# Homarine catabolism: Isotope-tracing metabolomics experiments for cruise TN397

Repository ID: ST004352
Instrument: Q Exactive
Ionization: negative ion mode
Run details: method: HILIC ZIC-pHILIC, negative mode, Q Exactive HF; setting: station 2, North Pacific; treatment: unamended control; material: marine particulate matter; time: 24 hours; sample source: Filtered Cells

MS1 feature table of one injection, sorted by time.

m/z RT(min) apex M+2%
101.023 0.08 5.4e5 -
96.976 0.08 3.9e5 -
129.055 0.08 1.9e5 -
63.991 0.08 1.5e5 -
99.925 0.08 1.1e5 -
62.984 0.08 9.3e4 -
138.030 0.09 5.8e5 -
175.062 0.09 5.7e5 -
67.029 0.09 5.7e5 -
118.040 0.09 5.5e5 -
85.040 0.09 5.4e5 -
127.050 0.09 5.4e5 -
98.035 0.09 5.3e5 -
87.019 0.09 5.1e5 -
149.046 0.09 5.1e5 -
112.998 0.09 5.1e5 -
84.019 0.09 4.9e5 -
166.062 0.09 4.7e5 -
161.046 0.09 4.7e5 -
135.019 0.09 4.5e5 -
146.035 0.09 4.4e5 -
133.040 0.09 4.4e5 -
160.051 0.09 4.1e5 -
162.067 0.09 4.0e5 -
97.003 0.09 3.9e5 -
126.030 0.09 3.9e5 -
116.024 0.09 3.8e5 -
128.034 0.09 3.6e5 -
178.062 0.09 3.5e5 -
88.003 0.09 3.4e5 -
191.057 0.09 3.3e5 -
151.050 0.09 3.3e5 -
135.030 0.09 3.2e5 -
189.078 0.09 3.2e5 -
154.061 0.09 3.1e5 -
138.066 0.09 2.9e5 -
187.062 0.09 2.9e5 -
117.018 0.09 2.7e5 -
89.013 0.09 2.7e5 -
135.056 0.09 2.7e5 -
126.019 0.09 2.7e5 -
137.046 0.09 2.4e5 -
89.023 0.09 2.4e5 -
173.046 0.09 2.4e5 -
132.019 0.09 2.3e5 -
79.029 0.09 2.3e5 -
147.031 0.09 2.0e5 -
151.062 0.09 1.9e5 -
115.050 0.09 1.8e5 -
201.078 0.09 1.7e5 -
123.030 0.09 1.6e5 -
165.041 0.09 1.5e5 -
106.016 0.09 1.4e5 -
174.067 0.09 1.2e5 -
128.009 0.09 1.0e5 -
172.051 0.09 1.0e5 -
142.040 0.09 9.5e4 -
103.003 0.09 9.4e4 -
88.987 0.09 9.2e4 -
80.024 0.09 8.9e4 -
176.057 0.09 7.3e4 -
103.039 0.09 7.1e4 -
112.014 0.11 1.6e5 -
202.073 0.11 1.6e5 -
100.985 0.11 1.1e5 -
185.046 0.11 9.8e4 -
146.054 0.11 8.7e4 -
199.062 0.11 6.1e4 -
61.017 0.13 5.4e5 -
98.966 0.13 4.4e5 -
115.003 0.13 1.1e5 -
61.017 0.14 4.0e5 -
61.036 0.17 9.8e4 -
61.000 0.19 5.4e5 -
308.049 0.19 5.0e4 -
228.089 0.21 8.1e4 -
199.170 0.21 5.7e4 -
134.046 0.21 5.2e4 -
189.089 0.22 4.7e4 -
183.067 0.24 1.2e5 -
196.062 0.24 9.3e4 -
187.073 0.24 8.4e4 -
237.090 0.24 7.9e4 -
110.071 0.24 6.0e4 -
134.054 0.24 5.6e4 -
164.057 0.24 4.8e4 -
146.046 0.25 7.8e4 -
114.935 0.25 7.3e4 -
248.767 0.29 4.9e4 -
98.966 0.30 2.4e5 -
105.045 0.35 5.4e5 -
121.059 0.38 7.5e4 -
178.073 0.38 5.1e4 -
187.098 0.38 4.8e4 -
61.027 0.41 7.5e4 -
96.969 0.43 5.4e5 -
173.083 0.43 2.4e5 -
123.067 0.43 2.3e5 -
98.035 0.43 1.7e5 -
119.035 0.43 1.1e5 -
122.071 0.43 1.0e5 -
157.011 0.43 6.5e4 -
61.043 0.43 5.8e4 -
141.066 0.43 5.7e4 -
134.054 0.43 5.7e4 -
123.030 0.43 5.5e4 -
119.048 0.43 5.3e4 -
122.035 0.44 5.0e5 -
147.067 0.44 4.9e5 -
108.056 0.44 2.8e5 -
134.071 0.44 2.6e5 -
177.078 0.44 2.6e5 -
162.078 0.44 1.8e5 -
119.060 0.44 1.7e5 -
160.062 0.44 1.6e5 -
148.062 0.44 1.3e5 -
225.089 0.44 1.1e5 -
117.045 0.44 9.2e4 -
204.089 0.44 8.5e4 -
125.071 0.44 6.3e4 -
116.933 0.44 5.3e4 -
158.072 0.46 1.1e5 -
149.083 0.46 8.2e4 -
169.051 0.46 7.9e4 -
164.057 0.46 5.1e4 -
133.059 0.49 1.2e5 -
201.089 0.49 6.8e4 -
230.105 0.49 6.3e4 -
243.100 0.49 6.1e4 -
189.089 0.49 5.2e4 -
238.128 0.49 5.0e4 -
223.074 0.49 4.9e4 -
229.084 0.49 4.7e4 -
242.105 0.49 4.6e4 -
108.032 0.49 4.6e4 -
90.009 0.51 4.6e5 -
146.072 0.51 2.8e5 -
172.062 0.51 2.7e5 -
161.083 0.51 2.2e5 -
198.078 0.51 2.0e5 -
158.047 0.51 1.4e5 -
200.094 0.51 1.3e5 -
184.062 0.51 1.3e5 -
188.094 0.51 1.3e5 -
213.089 0.51 1.1e5 -
117.020 0.51 1.1e5 -
176.082 0.51 9.9e4 -
142.040 0.51 9.9e4 -
164.082 0.51 9.5e4 -
227.105 0.51 7.8e4 -
134.059 0.51 7.4e4 -
211.074 0.51 7.2e4 -
143.035 0.51 6.8e4 -
218.105 0.51 6.3e4 -
159.030 0.51 5.2e4 -
149.054 0.51 5.0e4 -
126.066 0.51 4.9e4 -
61.005 0.54 7.0e4 -
221.155 0.54 5.5e4 -
61.001 0.58 5.4e5 -
99.044 0.63 4.7e4 -
166.062 0.66 8.3e4 -
164.057 0.66 5.4e4 -
85.003 0.66 4.7e4 -
132.039 0.68 5.4e4 -
98.966 0.73 1.9e5 -
61.036 0.73 9.7e4 -
215.010 0.74 5.4e4 -
121.051 0.78 5.2e5 -
222.970 0.78 6.2e4 -
150.030 0.78 5.9e4 -
160.070 0.78 5.3e4 -
248.766 0.78 4.8e4 -
83.043 0.79 4.8e4 -
76.987 0.81 3.8e5 -
179.057 0.81 5.8e4 -
61.004 0.82 1.0e5 -
117.091 0.82 5.6e4 -
61.017 0.84 3.4e5 -
61.027 0.84 9.1e4 -
61.043 0.84 5.9e4 -
308.048 0.85 5.7e4 -
139.062 0.85 4.6e4 -
135.944 0.87 3.1e5 -
199.170 0.87 5.1e4 -
93.028 0.91 5.5e4 -
61.001 0.94 4.3e5 -
112.051 0.94 8.3e4 -
90.970 0.94 5.3e4 -
238.128 0.98 5.3e4 -
149.083 0.98 5.0e4 -
93.019 0.99 5.9e4 -
61.222 0.99 5.8e4 -
210.059 1.01 2.4e5 -
98.966 1.01 2.2e5 -
157.011 1.01 6.2e4 -
112.998 1.02 1.7e5 -
178.062 1.02 5.7e4 -
311.169 1.02 5.3e4 -
283.637 1.02 5.1e4 -
